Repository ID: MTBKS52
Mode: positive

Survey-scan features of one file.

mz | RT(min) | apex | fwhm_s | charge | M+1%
111.988 | 4.68 | 1.4e1 | 5 | - | -
787.135 | 4.69 | 4.1e1 | 4 | - | -
112.960 | 4.69 | 1.2e1 | 4 | - | -
545.154 | 4.70 | 3.0e1 | 4 | - | -
139.026 | 4.71 | 6.1e0 | 3 | - | -
289.972 | 4.72 | 2.1e1 | 3 | - | -
565.112 | 4.74 | 8.1e0 | 5 | - | -
249.030 | 4.74 | 6.1e0 | 4 | - | -
186.957 | 4.74 | 2.9e1 | 3 | 1 | 17
110.022 | 4.74 | 1.5e1 | 19 | - | -
143.961 | 4.74 | 9.1e0 | 5 | - | -
171.998 | 4.74 | 8.1e0 | 4 | - | -
100.512 | 4.75 | 1.0e1 | 19 | - | -
316.027 | 4.75 | 7.1e0 | 3 | - | -
111.521 | 4.75 | 6.1e0 | 4 | - | -
149.952 | 4.75 | 5.1e0 | 5 | - | -
102.016 | 4.76 | 9.0e0 | 5 | - | -
503.164 | 4.76 | 8.1e0 | 2 | - | -
139.990 | 4.79 | 6.1e0 | 6 | - | -
479.086 | 4.79 | 3.7e1 | 3 | - | -
145.932 | 4.79 | 1.7e1 | 6 | - | -
159.967 | 4.79 | 1.0e1 | 4 | - | -
626.237 | 4.80 | 2.2e1 | 5 | - | -
577.110 | 4.83 | 3.5e1 | 6 | - | -
595.132 | 4.83 | 3.2e1 | 5 | - | -
156.961 | 4.83 | 9.1e0 | 6 | - | -
597.141 | 4.83 | 6.8e0 | 5 | - | -
112.017 | 4.84 | 1.5e1 | 11 | - | -
854.059 | 4.86 | 4.5e1 | 3 | - | -
624.220 | 4.86 | 2.5e1 | 6 | - | -
154.991 | 4.86 | 1.3e1 | 6 | - | -
417.144 | 4.87 | 2.3e1 | 4 | - | -
415.041 | 4.87 | 8.1e0 | 4 | - | -
1594.208 | 4.88 | 4.3e1 | 2 | - | -
1541.261 | 4.88 | 2.3e1 | 3 | - | -
334.976 | 4.88 | 1.2e1 | 3 | - | -
764.114 | 4.89 | 3.8e1 | 3 | - | -
798.084 | 4.89 | 1.9e1 | 4 | - | -
177.053 | 4.90 | 4.6e1 | 5 | - | -
1564.208 | 4.90 | 3.3e1 | 3 | - | -
648.023 | 4.90 | 3.2e1 | 4 | - | -
414.035 | 4.90 | 1.2e1 | 4 | - | -
769.137 | 4.91 | 8.1e0 | 4 | - | -
271.140 | 4.91 | 5.1e0 | 3 | - | -
595.112 | 4.92 | 4.0e1 | 5 | - | -
479.067 | 4.92 | 1.4e1 | 4 | - | -
509.098 | 4.94 | 3.2e1 | 4 | - | -
641.134 | 4.94 | 5.1e0 | 4 | - | -
128.956 | 4.95 | 4.6e1 | 7 | - | -
158.001 | 4.96 | 1.5e1 | 6 | - | -
127.040 | 4.96 | 6.3e0 | 5 | - | -
463.094 | 4.96 | 1.2e1 | 5 | - | -
130.010 | 4.96 | 9.1e0 | 4 | - | -
111.523 | 4.96 | 5.1e0 | 5 | - | -
207.063 | 4.97 | 3.4e1 | 3 | - | -
516.120 | 4.97 | 2.3e1 | 3 | - | -
717.121 | 4.97 | 9.1e0 | 4 | - | -
567.130 | 4.98 | 4.1e1 | 3 | - | -
355.101 | 4.99 | 3.7e1 | 3 | - | -
186.953 | 4.99 | 3.3e1 | 20 | - | -
594.228 | 5.00 | 2.9e1 | 3 | - | -
495.096 | 5.00 | 2.0e1 | 5 | - | -
112.017 | 5.01 | 1.6e1 | 4 | - | -
110.022 | 5.01 | 1.6e1 | 10 | - | -
569.278 | 5.04 | 2.3e1 | 4 | - | -
158.005 | 5.04 | 1.5e1 | 6 | - | -
141.961 | 5.05 | 4.1e1 | 19 | - | -
128.952 | 5.06 | 3.9e1 | 3 | - | -
169.974 | 5.06 | 1.5e1 | 3 | - | -
182.969 | 5.06 | 1.1e1 | 5 | - | -
701.108 | 5.07 | 1.7e1 | 4 | - | -
154.983 | 5.08 | 1.3e1 | 6 | - | -
156.966 | 5.08 | 1.2e1 | 4 | - | -
347.057 | 5.10 | 2.2e1 | 3 | - | -
157.999 | 5.10 | 1.2e1 | 3 | - | -
111.023 | 5.12 | 4.8e1 | 30 | - | -
112.022 | 5.12 | 1.6e1 | 4 | - | -
177.062 | 5.12 | 7.1e0 | 3 | - | -
112.964 | 5.13 | 1.7e1 | 4 | - | -
569.139 | 5.16 | 2.9e1 | 4 | 1 | 52
158.007 | 5.16 | 1.5e1 | 4 | - | -
788.166 | 5.16 | 9.1e0 | 4 | - | -
317.016 | 5.17 | 3.9e1 | 3 | - | -
171.991 | 5.17 | 1.4e1 | 9 | - | -
102.094 | 5.17 | 8.1e0 | 4 | - | -
774.116 | 5.17 | 7.1e0 | 4 | - | -
130.968 | 5.18 | 5.1e1 | 9 | - | -
102.135 | 5.18 | 5.1e0 | 4 | - | -
208.943 | 5.18 | 9.1e0 | 6 | - | -
241.879 | 5.19 | 7.1e0 | 5 | - | -
111.988 | 5.20 | 1.8e1 | 7 | - | -
114.973 | 5.20 | 1.0e1 | 13 | - | -
158.004 | 5.21 | 1.1e1 | 7 | - | -
139.023 | 5.22 | 7.1e0 | 6 | - | -
111.523 | 5.22 | 7.1e0 | 3 | - | -
145.934 | 5.24 | 1.2e1 | 3 | - | -
169.977 | 5.25 | 1.5e1 | 3 | - | -
105.034 | 5.27 | 2.0e1 | 3 | - | -
154.993 | 5.27 | 1.4e1 | 6 | - | -
112.961 | 5.27 | 8.2e0 | 3 | - | -
